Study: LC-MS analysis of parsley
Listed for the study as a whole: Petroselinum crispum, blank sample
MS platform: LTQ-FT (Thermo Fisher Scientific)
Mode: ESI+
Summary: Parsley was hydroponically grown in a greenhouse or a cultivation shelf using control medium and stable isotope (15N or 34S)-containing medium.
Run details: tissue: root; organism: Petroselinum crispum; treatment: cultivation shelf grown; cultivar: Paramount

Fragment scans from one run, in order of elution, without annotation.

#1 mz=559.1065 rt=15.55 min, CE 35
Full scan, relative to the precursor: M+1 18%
high (above 30% of base peak): m/z 361.028; 379.208; 396.231; 397.157; 424.968; 540.401; 541.217
mid (5-30%): m/z 306.012; 337.110; 351.073; 367.131; 378.165; 395.416; 473.217

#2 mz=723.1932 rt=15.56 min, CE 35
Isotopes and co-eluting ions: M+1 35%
high (above 30% of base peak): m/z 248.166; 381.130; 522.822; 560.221; 561.374; 661.098
mid (5-30%): m/z 533.196

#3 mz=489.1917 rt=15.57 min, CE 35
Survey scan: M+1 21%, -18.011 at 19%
high (above 30% of base peak): m/z 146.868; 237.223; 418.289; 471.038
mid (5-30%): m/z 231.014; 249.130; 277.104; 309.119; 360.208; 370.458; 398.209; 399.052; 401.227; 471.748

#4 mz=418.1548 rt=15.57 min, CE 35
high (above 30% of base peak): m/z 374.107; 400.224
mid (5-30%): m/z 156.185; 277.148; 314.062; 326.735; 329.084; 355.937; 372.002; 381.319; 394.720; 399.335; 401.045; 409.246

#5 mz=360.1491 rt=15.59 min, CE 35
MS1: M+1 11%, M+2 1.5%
high (above 30% of base peak): m/z 325.193; 326.053; 342.950; 343.913
mid (5-30%): m/z 162.991; 180.089; 263.115; 271.069; 272.965; 288.984; 290.034; 307.887; 314.936; 324.130

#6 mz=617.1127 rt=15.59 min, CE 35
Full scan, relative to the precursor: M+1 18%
high (above 30% of base peak): m/z 407.047; 408.026; 409.180; 425.129; 599.023
mid (5-30%): m/z 276.962; 391.063; 423.093; 455.249; 483.353; 496.311; 581.026
low (below 5%): m/z 275.114; 322.958

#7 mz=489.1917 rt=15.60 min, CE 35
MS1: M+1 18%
high (above 30% of base peak): m/z 232.104; 360.001; 390.968; 401.221; 407.922; 409.462; 470.892
mid (5-30%): m/z 147.092; 249.943; 355.205; 377.074; 378.312; 399.340; 425.373

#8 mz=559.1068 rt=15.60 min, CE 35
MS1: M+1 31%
high (above 30% of base peak): m/z 277.161; 337.273; 377.421; 378.296; 379.124; 395.113; 396.160; 397.184; 425.103; 540.291; 541.252
mid (5-30%): m/z 301.341; 351.037; 366.988

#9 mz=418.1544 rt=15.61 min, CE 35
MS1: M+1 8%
high (above 30% of base peak): m/z 328.085; 374.032; 400.178; 401.143
mid (5-30%): m/z 152.033; 169.918; 324.859; 327.028; 343.415; 351.183; 356.282; 377.212; 396.948; 409.478

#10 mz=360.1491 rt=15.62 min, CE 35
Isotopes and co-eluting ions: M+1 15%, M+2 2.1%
high (above 30% of base peak): m/z 324.877; 325.966; 343.090; 343.978
mid (5-30%): m/z 181.118; 198.187; 271.013; 290.013; 306.678; 307.783; 315.011; 342.422
low (below 5%): m/z 180.036; 288.942

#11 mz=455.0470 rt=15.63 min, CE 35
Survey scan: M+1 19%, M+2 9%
high (above 30% of base peak): m/z 437.079
mid (5-30%): m/z 349.111; 393.039; 419.092
low (below 5%): m/z 263.060; 306.945; 319.071; 351.107; 409.036

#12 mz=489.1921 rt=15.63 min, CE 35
high (above 30% of base peak): m/z 471.059
mid (5-30%): m/z 147.028; 187.202; 230.982; 231.905; 355.218; 357.270; 360.251; 365.306; 377.219; 399.013; 401.043; 428.367; 450.726

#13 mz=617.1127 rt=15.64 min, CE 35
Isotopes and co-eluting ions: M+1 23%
high (above 30% of base peak): m/z 407.991; 409.056; 425.129; 599.257
mid (5-30%): m/z 277.113; 309.733; 389.316; 405.357; 455.015; 482.980; 513.150; 519.150
low (below 5%): m/z 357.428; 420.985

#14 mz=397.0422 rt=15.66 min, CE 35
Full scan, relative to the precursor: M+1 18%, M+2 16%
high (above 30% of base peak): m/z 249.008; 261.040; 262.933; 280.878; 306.982; 335.106; 351.052; 378.994
mid (5-30%): m/z 272.967; 289.011; 291.184; 309.127; 360.975
low (below 5%): m/z 337.128

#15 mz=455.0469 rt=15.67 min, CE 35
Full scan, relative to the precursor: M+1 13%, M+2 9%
high (above 30% of base peak): m/z 437.024
mid (5-30%): m/z 349.066; 393.162; 419.126
low (below 5%): m/z 263.064; 307.064; 319.094; 321.124; 351.096

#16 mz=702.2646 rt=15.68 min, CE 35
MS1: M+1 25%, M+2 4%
high (above 30% of base peak): m/z 431.407; 435.960; 448.113; 539.309; 568.002; 597.220; 604.116; 611.986
mid (5-30%): m/z 510.023

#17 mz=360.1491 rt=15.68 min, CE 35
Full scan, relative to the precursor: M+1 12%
high (above 30% of base peak): m/z 324.767; 325.800; 343.090; 343.907
mid (5-30%): m/z 212.943; 257.208; 271.140; 273.036; 289.026; 290.046; 307.687; 317.308; 342.408
low (below 5%): m/z 145.003

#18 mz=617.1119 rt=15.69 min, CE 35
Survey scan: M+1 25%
high (above 30% of base peak): m/z 407.823; 408.961; 425.185; 599.103
mid (5-30%): m/z 277.099; 319.295; 379.071; 422.978; 424.216; 445.366; 483.247; 484.920; 571.324; 598.327

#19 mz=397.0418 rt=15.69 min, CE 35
high (above 30% of base peak): m/z 248.988; 260.918; 263.108; 280.852; 306.960; 335.017; 351.184; 379.036
mid (5-30%): m/z 272.956; 288.968; 308.893; 337.019; 360.975; 378.422

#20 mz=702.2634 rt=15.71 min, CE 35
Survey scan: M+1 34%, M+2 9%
high (above 30% of base peak): m/z 406.140; 422.253; 447.962; 476.163; 494.178; 522.616; 568.257; 594.369; 658.313; 684.262
mid (5-30%): m/z 420.043; 535.131; 608.721; 657.418

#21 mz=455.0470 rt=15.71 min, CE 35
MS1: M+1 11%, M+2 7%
high (above 30% of base peak): m/z 437.041
mid (5-30%): m/z 349.074; 393.103; 419.161
low (below 5%): m/z 263.090; 307.014; 319.097; 320.969; 351.032; 409.067

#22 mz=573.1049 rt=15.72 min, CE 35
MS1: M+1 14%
high (above 30% of base peak): m/z 365.362; 381.092; 439.239; 555.235
mid (5-30%): m/z 320.996; 364.699; 374.989; 393.179; 469.120; 537.198; 557.240
low (below 5%): m/z 284.839; 350.803; 529.229

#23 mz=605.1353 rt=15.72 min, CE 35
high (above 30% of base peak): m/z 397.114
mid (5-30%): m/z 413.141; 471.175
low (below 5%): m/z 262.977; 350.994; 456.163; 561.137

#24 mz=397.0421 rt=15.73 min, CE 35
high (above 30% of base peak): m/z 248.963; 261.071; 262.935; 280.923; 306.925; 335.137; 351.120; 379.110
mid (5-30%): m/z 272.950; 289.094; 290.982; 308.971; 332.994; 360.991

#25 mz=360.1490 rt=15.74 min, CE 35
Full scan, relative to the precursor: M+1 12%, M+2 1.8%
high (above 30% of base peak): m/z 324.911; 342.960
mid (5-30%): m/z 163.006; 180.097; 198.042; 289.023; 307.066; 324.291; 342.078
low (below 5%): m/z 127.026; 145.024; 258.915; 341.403

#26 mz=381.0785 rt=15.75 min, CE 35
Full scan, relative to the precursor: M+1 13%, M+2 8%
high (above 30% of base peak): m/z 362.961
mid (5-30%): m/z 200.973; 219.083; 251.134; 274.965; 318.972; 336.099; 337.077; 345.054
low (below 5%): m/z 247.174; 277.178; 290.899; 314.127; 335.345

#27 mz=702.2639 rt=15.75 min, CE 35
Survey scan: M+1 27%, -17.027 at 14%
high (above 30% of base peak): m/z 295.869; 376.869; 509.772; 535.591; 545.892; 553.862; 615.091; 655.858; 683.733
mid (5-30%): m/z 493.997; 536.546; 554.624; 642.553; 658.815

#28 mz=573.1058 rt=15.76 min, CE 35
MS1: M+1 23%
high (above 30% of base peak): m/z 365.250; 439.122; 555.199
mid (5-30%): m/z 320.956; 380.950; 393.082; 411.104; 469.313; 537.177; 553.271
low (below 5%): m/z 313.376; 329.026; 493.263; 540.568

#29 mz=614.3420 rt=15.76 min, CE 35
high (above 30% of base peak): m/z 358.165; 390.238; 443.062; 449.902; 480.196; 509.493; 512.381; 547.015
mid (5-30%): m/z 410.470; 421.136; 439.411; 505.479; 534.954; 595.419

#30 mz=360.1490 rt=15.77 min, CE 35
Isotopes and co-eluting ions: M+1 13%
high (above 30% of base peak): m/z 324.912; 343.010
mid (5-30%): m/z 180.001; 198.039; 276.813; 288.903; 306.881; 324.280; 342.273
low (below 5%): m/z 127.055; 144.959; 163.050; 259.101; 323.130

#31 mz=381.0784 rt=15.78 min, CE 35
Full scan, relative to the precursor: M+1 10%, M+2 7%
high (above 30% of base peak): m/z 335.926; 362.978
mid (5-30%): m/z 201.041; 219.114; 251.131; 275.128; 290.836; 319.128; 337.043; 345.078
low (below 5%): m/z 247.075; 306.208

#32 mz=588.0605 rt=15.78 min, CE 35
high (above 30% of base peak): m/z 409.149; 427.050
mid (5-30%): m/z 276.953; 307.074; 319.110; 367.016; 390.967; 397.013
low (below 5%): m/z 337.055; 381.203; 408.401; 455.065; 545.167; 571.123

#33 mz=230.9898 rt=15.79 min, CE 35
high (above 30% of base peak): m/z 143.060; 169.092; 184.819; 213.031
mid (5-30%): m/z 141.857; 158.864; 175.050; 187.133; 189.187; 190.034; 199.041; 201.153; 202.936; 214.081

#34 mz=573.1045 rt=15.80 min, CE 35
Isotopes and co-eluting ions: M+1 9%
high (above 30% of base peak): m/z 365.119; 381.057; 439.096; 537.178; 555.226
mid (5-30%): m/z 320.913; 350.858; 393.100; 410.119; 411.155; 469.182; 501.119; 554.417
low (below 5%): m/z 261.272

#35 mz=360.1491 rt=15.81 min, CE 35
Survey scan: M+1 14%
high (above 30% of base peak): m/z 324.976; 342.970
mid (5-30%): m/z 163.010; 289.027; 307.032; 324.125; 342.304
low (below 5%): m/z 127.013; 144.879; 180.007; 198.054; 259.109; 276.927; 306.275

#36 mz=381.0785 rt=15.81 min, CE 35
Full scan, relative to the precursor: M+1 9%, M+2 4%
high (above 30% of base peak): m/z 363.055
mid (5-30%): m/z 201.051; 219.027; 251.165; 275.070; 319.124; 336.033; 337.024; 345.001
low (below 5%): m/z 247.104; 277.167; 290.827

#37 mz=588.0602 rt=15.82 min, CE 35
high (above 30% of base peak): m/z 408.984; 427.191
mid (5-30%): m/z 276.933; 307.134; 319.018; 337.068; 367.085; 391.119; 396.899; 544.176; 571.161
low (below 5%): m/z 373.154; 381.172; 570.181

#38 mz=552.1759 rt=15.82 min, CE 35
high (above 30% of base peak): m/z 419.408; 423.120; 454.079; 508.150; 534.534
mid (5-30%): m/z 321.162; 322.210; 403.253; 420.295; 422.087; 425.102; 501.972; 506.001; 525.507

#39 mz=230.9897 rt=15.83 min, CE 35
high (above 30% of base peak): m/z 143.133; 169.071; 185.049; 187.000; 213.021
mid (5-30%): m/z 71.030; 125.065; 129.867; 158.991; 171.096; 202.187; 202.941; 207.233; 214.010

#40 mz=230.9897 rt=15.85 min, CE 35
high (above 30% of base peak): m/z 143.140; 168.960; 185.070; 187.034; 213.096
mid (5-30%): m/z 114.084; 142.187; 147.045; 149.055; 159.135; 183.995; 189.910; 203.082; 212.189

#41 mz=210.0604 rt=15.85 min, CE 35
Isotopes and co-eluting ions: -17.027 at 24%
high (above 30% of base peak): m/z 192.877
mid (5-30%): m/z 174.868

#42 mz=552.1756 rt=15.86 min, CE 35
high (above 30% of base peak): m/z 359.914; 423.151; 453.854; 472.018; 506.210; 507.967; 533.641
mid (5-30%): m/z 268.148; 399.241; 410.187; 438.722; 484.784; 505.416; 515.154

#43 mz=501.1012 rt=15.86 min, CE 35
high (above 30% of base peak): m/z 293.091; 318.860; 325.155; 339.256; 365.199; 366.186; 367.107; 396.966; 483.152
mid (5-30%): m/z 219.039; 337.061; 415.216; 459.705; 478.278

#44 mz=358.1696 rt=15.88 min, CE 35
high (above 30% of base peak): m/z 295.139
mid (5-30%): m/z 114.962; 208.932; 258.297; 258.927; 311.945; 314.230; 339.750; 341.138
low (below 5%): m/z 161.182; 163.044; 229.164; 269.236; 297.045

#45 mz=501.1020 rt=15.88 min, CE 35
high (above 30% of base peak): m/z 293.060; 325.255; 339.053; 365.250; 367.128; 396.656
mid (5-30%): m/z 217.038; 247.074; 277.321; 279.169; 307.095; 321.250; 397.298; 479.883

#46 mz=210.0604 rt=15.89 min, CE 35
high (above 30% of base peak): m/z 192.897
mid (5-30%): m/z 174.955

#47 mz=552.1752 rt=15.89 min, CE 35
high (above 30% of base peak): m/z 348.910; 360.047; 402.022; 418.279; 423.156; 508.239; 533.382; 534.073
mid (5-30%): m/z 156.931; 330.129; 331.224; 379.066; 409.479; 454.293

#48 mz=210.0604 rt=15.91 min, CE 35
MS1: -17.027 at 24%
high (above 30% of base peak): m/z 192.888
mid (5-30%): m/z 174.975

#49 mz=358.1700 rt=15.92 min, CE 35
high (above 30% of base peak): m/z 294.993; 340.738
mid (5-30%): m/z 208.875; 258.088; 258.812
low (below 5%): m/z 115.024; 150.105; 162.823; 178.811; 296.306; 312.908; 315.235; 339.346; 339.952

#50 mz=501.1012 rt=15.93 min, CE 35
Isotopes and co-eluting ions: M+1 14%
high (above 30% of base peak): m/z 293.139; 367.029; 396.990
mid (5-30%): m/z 248.987; 277.086; 281.327; 285.063; 320.781; 325.099; 338.121; 339.217; 483.037; 491.086
low (below 5%): m/z 441.300

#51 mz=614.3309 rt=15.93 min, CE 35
high (above 30% of base peak): m/z 479.950
mid (5-30%): m/z 355.379; 381.966; 435.765; 460.811; 464.548; 485.178; 495.233; 516.059; 534.639; 584.137; 595.496; 597.012
low (below 5%): m/z 364.441

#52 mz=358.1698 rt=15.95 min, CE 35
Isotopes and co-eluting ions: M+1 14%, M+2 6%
high (above 30% of base peak): m/z 294.976; 340.739
mid (5-30%): m/z 114.950; 208.842; 258.992; 294.348; 340.040
low (below 5%): m/z 144.954; 241.298; 296.216

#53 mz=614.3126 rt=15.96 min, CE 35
high (above 30% of base peak): m/z 436.088; 451.999; 480.197; 484.417; 547.228; 549.863
mid (5-30%): m/z 355.993; 382.340; 404.058; 461.421; 485.047; 505.367; 587.134; 597.168

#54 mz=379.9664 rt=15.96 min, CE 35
high (above 30% of base peak): m/z 335.997
mid (5-30%): m/z 305.269; 361.103
low (below 5%): m/z 251.167; 362.219

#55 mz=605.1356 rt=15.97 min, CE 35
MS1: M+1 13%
high (above 30% of base peak): m/z 397.120
mid (5-30%): m/z 413.090
low (below 5%): m/z 471.072

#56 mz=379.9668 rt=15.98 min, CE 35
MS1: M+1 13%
high (above 30% of base peak): m/z 336.006
mid (5-30%): m/z 305.282; 361.140
low (below 5%): m/z 251.106; 362.170

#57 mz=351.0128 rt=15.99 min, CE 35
high (above 30% of base peak): m/z 260.958; 305.073; 333.025
mid (5-30%): m/z 216.925; 234.933; 289.066
low (below 5%): m/z 287.062

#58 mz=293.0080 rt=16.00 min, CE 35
high (above 30% of base peak): m/z 202.998; 246.918
mid (5-30%): m/z 177.025; 275.028
low (below 5%): m/z 230.954

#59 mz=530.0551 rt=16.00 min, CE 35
high (above 30% of base peak): m/z 367.233; 395.045; 396.115
mid (5-30%): m/z 207.073; 248.097; 276.313; 277.872; 321.927; 323.974; 347.197; 349.941; 368.093; 455.174; 512.413

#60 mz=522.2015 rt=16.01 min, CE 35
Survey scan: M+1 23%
high (above 30% of base peak): m/z 314.066; 324.796; 342.183; 343.050; 411.469; 424.143; 486.826; 504.409; 505.102
mid (5-30%): m/z 223.046; 296.209; 437.850; 447.323; 503.324

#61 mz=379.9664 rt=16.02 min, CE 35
high (above 30% of base peak): m/z 335.993
mid (5-30%): m/z 305.243; 361.060
low (below 5%): m/z 251.057; 362.120

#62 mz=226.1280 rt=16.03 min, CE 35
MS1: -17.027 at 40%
high (above 30% of base peak): m/z 209.026
mid (5-30%): m/z 162.907
low (below 5%): m/z 120.018; 180.100; 184.927; 210.031

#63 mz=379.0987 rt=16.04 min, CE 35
high (above 30% of base peak): m/z 305.301; 361.003
mid (5-30%): m/z 112.089; 203.817; 234.242; 273.016; 317.166; 335.075; 342.930; 348.872; 351.108
low (below 5%): m/z 247.056; 318.994; 330.958

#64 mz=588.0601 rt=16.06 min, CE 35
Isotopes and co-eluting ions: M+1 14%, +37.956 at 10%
high (above 30% of base peak): m/z 382.101; 395.140; 408.141; 425.040; 426.031; 544.129
mid (5-30%): m/z 365.058; 366.166; 389.075; 396.232; 407.127; 454.974; 552.530; 569.326

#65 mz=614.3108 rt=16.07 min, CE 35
high (above 30% of base peak): m/z 370.185; 435.760; 440.254; 479.813; 510.123; 578.940
mid (5-30%): m/z 303.170; 434.068; 461.951; 478.210; 481.680; 515.917; 570.042; 595.922

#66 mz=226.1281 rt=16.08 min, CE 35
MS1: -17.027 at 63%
high (above 30% of base peak): m/z 208.828
mid (5-30%): m/z 162.910; 180.129; 208.145
low (below 5%): m/z 190.918

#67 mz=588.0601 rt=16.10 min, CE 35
high (above 30% of base peak): m/z 395.027; 396.061; 544.107
mid (5-30%): m/z 334.793; 336.129; 364.960; 366.011; 382.026; 407.141; 408.022; 425.127; 426.081; 455.075
low (below 5%): m/z 391.396

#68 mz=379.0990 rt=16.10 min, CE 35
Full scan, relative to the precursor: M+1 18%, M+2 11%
high (above 30% of base peak): m/z 305.204; 361.240
mid (5-30%): m/z 129.029; 273.165; 289.068; 317.055; 319.000; 331.234; 333.184; 334.999; 343.182; 360.255
low (below 5%): m/z 234.128; 262.760

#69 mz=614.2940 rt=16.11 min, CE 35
high (above 30% of base peak): m/z 443.198; 480.095
mid (5-30%): m/z 265.085; 381.301; 435.522; 498.234; 546.008; 550.315; 596.419; 597.597
low (below 5%): m/z 330.364; 378.223; 453.140

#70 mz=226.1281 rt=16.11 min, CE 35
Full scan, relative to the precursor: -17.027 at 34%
high (above 30% of base peak): m/z 208.850
mid (5-30%): m/z 162.931; 208.122
low (below 5%): m/z 83.972; 179.973; 184.829; 198.042; 209.986

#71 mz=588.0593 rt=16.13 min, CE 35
high (above 30% of base peak): m/z 395.273; 544.229
mid (5-30%): m/z 365.149; 382.169; 389.077; 390.022; 396.141; 407.088; 408.065; 425.078; 426.087; 453.458; 454.359; 521.337

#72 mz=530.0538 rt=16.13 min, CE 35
high (above 30% of base peak): m/z 395.083; 396.204
mid (5-30%): m/z 278.055; 280.265; 288.097; 308.187; 321.015; 321.877; 336.179; 349.045; 368.268; 394.327; 425.723
low (below 5%): m/z 353.075

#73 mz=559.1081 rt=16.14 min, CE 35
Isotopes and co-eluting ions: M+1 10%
high (above 30% of base peak): m/z 425.042
mid (5-30%): m/z 307.303; 337.086; 351.152; 361.137; 378.219; 379.086; 396.148; 397.162; 458.107; 460.971; 462.482; 512.989; 541.339

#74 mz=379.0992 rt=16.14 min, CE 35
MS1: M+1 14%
high (above 30% of base peak): m/z 305.323; 361.218
mid (5-30%): m/z 129.011; 181.050; 200.160; 241.065; 247.151; 288.705; 308.160; 316.845; 333.179; 335.087; 343.095; 360.198

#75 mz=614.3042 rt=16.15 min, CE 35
high (above 30% of base peak): m/z 331.957; 358.027; 436.047; 442.188; 479.804; 484.205; 568.285; 569.485; 570.258; 577.861; 596.067; 597.740
mid (5-30%): m/z 207.802; 444.209

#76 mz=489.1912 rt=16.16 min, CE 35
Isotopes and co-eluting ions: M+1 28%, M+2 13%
high (above 30% of base peak): m/z 147.153; 213.068; 230.828; 231.863; 271.145; 295.189; 321.131; 324.904; 399.301; 425.027; 471.219
mid (5-30%): m/z 355.190; 359.983; 390.894

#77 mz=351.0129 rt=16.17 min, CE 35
high (above 30% of base peak): m/z 261.011; 305.157; 333.098
mid (5-30%): m/z 234.947; 288.998
low (below 5%): m/z 217.017; 287.087

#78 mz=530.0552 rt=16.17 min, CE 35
high (above 30% of base peak): m/z 367.987; 395.220; 396.144
mid (5-30%): m/z 276.146; 305.031; 307.971; 321.665; 323.934; 363.799; 377.980; 413.305; 467.067; 485.966; 512.194

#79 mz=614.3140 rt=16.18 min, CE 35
high (above 30% of base peak): m/z 372.265; 373.228; 405.783; 435.848; 443.175; 452.463; 479.936; 568.151; 596.364
mid (5-30%): m/z 282.969; 462.984; 500.313; 505.303; 522.281

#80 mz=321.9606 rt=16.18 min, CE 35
high (above 30% of base peak): m/z 277.993
mid (5-30%): m/z 193.005
low (below 5%): m/z 176.087; 259.995; 304.157

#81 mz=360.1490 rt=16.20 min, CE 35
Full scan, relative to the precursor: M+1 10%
high (above 30% of base peak): m/z 324.749; 325.811; 343.165; 344.093
mid (5-30%): m/z 259.990; 270.997; 279.985; 289.317; 289.937; 294.249; 308.008; 314.945; 317.092; 342.292

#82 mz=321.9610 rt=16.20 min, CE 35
high (above 30% of base peak): m/z 277.968
mid (5-30%): m/z 176.067; 193.045
low (below 5%): m/z 304.043

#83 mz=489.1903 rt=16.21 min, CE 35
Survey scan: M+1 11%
high (above 30% of base peak): m/z 147.116; 359.798; 471.140
mid (5-30%): m/z 230.849; 245.211; 309.140; 325.236; 355.138; 401.129; 414.098; 423.946; 427.228; 446.191; 470.041

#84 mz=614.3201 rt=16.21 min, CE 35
high (above 30% of base peak): m/z 479.962; 485.243
mid (5-30%): m/z 268.967; 270.891; 272.057; 409.063; 436.112; 438.208; 481.268; 516.101; 539.501; 549.961; 596.994

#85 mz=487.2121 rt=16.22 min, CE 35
high (above 30% of base peak): m/z 147.117; 352.665; 353.298; 383.028; 396.962; 438.225; 468.897
mid (5-30%): m/z 306.997; 343.115; 389.121; 391.227; 399.005; 445.736; 469.721

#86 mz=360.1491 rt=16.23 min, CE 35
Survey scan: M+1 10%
high (above 30% of base peak): m/z 324.789; 325.979; 343.254; 344.138
mid (5-30%): m/z 271.002; 277.239; 280.314; 289.133; 290.043; 294.165; 298.295; 307.918; 314.936; 342.420

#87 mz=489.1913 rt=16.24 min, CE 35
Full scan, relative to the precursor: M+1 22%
high (above 30% of base peak): m/z 147.057; 148.042; 355.044; 471.325
mid (5-30%): m/z 252.235; 274.966; 296.983; 360.383; 382.247; 388.098; 401.224; 424.318; 426.767; 444.303

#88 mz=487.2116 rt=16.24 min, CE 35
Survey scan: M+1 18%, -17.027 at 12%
high (above 30% of base peak): m/z 147.038; 353.120; 469.068
mid (5-30%): m/z 324.966; 339.669; 370.986; 383.087; 389.100; 391.003; 396.992; 418.701; 419.337; 451.299; 468.358

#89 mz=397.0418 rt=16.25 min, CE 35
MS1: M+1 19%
high (above 30% of base peak): m/z 249.017; 260.946; 263.024; 280.935; 306.898; 335.099; 351.088; 379.106
mid (5-30%): m/z 234.874; 273.115; 289.083; 308.969; 361.045
low (below 5%): m/z 323.255

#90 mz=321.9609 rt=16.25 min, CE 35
high (above 30% of base peak): m/z 277.963
mid (5-30%): m/z 193.072
low (below 5%): m/z 176.025

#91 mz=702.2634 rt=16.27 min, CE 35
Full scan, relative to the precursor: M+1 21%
high (above 30% of base peak): m/z 568.076
mid (5-30%): m/z 450.124; 535.528; 582.079
